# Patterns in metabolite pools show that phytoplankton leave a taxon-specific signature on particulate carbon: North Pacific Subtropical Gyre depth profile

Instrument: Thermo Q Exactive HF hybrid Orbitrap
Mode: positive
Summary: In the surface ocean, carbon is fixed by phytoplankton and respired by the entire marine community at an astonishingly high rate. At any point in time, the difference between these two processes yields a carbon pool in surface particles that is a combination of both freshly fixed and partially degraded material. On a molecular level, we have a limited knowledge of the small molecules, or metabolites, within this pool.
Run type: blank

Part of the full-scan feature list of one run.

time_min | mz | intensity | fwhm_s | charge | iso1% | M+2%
6.74 | 689.339 | 5.3e4 | 9 | - | - | -
6.74 | 726.392 | 1.1e5 | 10 | 1 | 42 | -
6.74 | 715.316 | 9.9e4 | 13 | 1 | 36 | -
6.74 | 724.376 | 8.0e4 | 20 | - | - | -
6.76 | 693.334 | 7.6e4 | 13 | 1 | 35 | -
6.76 | 710.360 | 6.8e4 | 12 | - | - | -
6.76 | 733.327 | 6.2e4 | 13 | 1 | 46 | -
6.76 | 541.194 | 5.9e4 | 4 | - | - | -
6.76 | 498.205 | 5.6e4 | 9 | 2 | 49 | -
6.76 | 260.150 | 5.5e4 | 41 | - | - | -
6.76 | 429.213 | 4.7e4 | 3 | - | - | -
6.77 | 141.047 | 2.5e5 | 1 | - | - | -
6.77 | 104.071 | 2.4e5 | 1 | - | - | -
6.77 | 231.116 | 1.4e5 | 1 | - | - | -
6.77 | 468.194 | 1.1e5 | 9 | 2 | 41 | -
6.78 | 462.194 | 7.5e4 | 8 | 2 | 53 | -
6.78 | 592.239 | 6.5e4 | 7 | - | - | -
6.78 | 897.434 | 5.6e4 | 10 | 1 | 46 | -
6.78 | 731.311 | 5.0e4 | 11 | - | - | -
6.79 | 754.387 | 8.1e4 | 14 | 1 | 36 | -
6.79 | 885.434 | 7.1e4 | 8 | - | - | -
6.79 | 756.403 | 6.3e4 | 12 | 1 | 35 | -
6.79 | 782.418 | 5.8e4 | 13 | - | - | -
6.79 | 867.424 | 5.8e4 | 9 | - | - | -
6.79 | 879.423 | 5.8e4 | 10 | 1 | 50 | -
6.79 | 131.035 | 5.7e4 | 3 | - | - | -
6.80 | 136.062 | 4.7e5 | 1 | - | - | -
6.80 | 141.047 | 3.0e5 | 1 | - | - | -
6.80 | 127.039 | 1.8e5 | 1 | - | - | -
6.80 | 151.092 | 8.4e4 | 4 | - | - | -
6.80 | 126.055 | 7.7e4 | 4 | - | - | -
6.80 | 110.060 | 7.3e4 | 1 | - | - | -
6.82 | 643.295 | 1.4e5 | 10 | - | - | -
6.82 | 442.338 | 1.2e5 | 8 | 1 | 20 | -
6.82 | 759.342 | 8.4e4 | 13 | - | - | -
6.82 | 564.215 | 7.7e4 | 8 | - | - | -
6.82 | 363.181 | 7.2e4 | 4 | - | - | -
6.82 | 621.313 | 5.9e4 | 10 | - | - | -
6.82 | 847.395 | 5.0e4 | 11 | - | - | -
6.82 | 291.159 | 1.6e5 | 3 | 1 | 29 | -
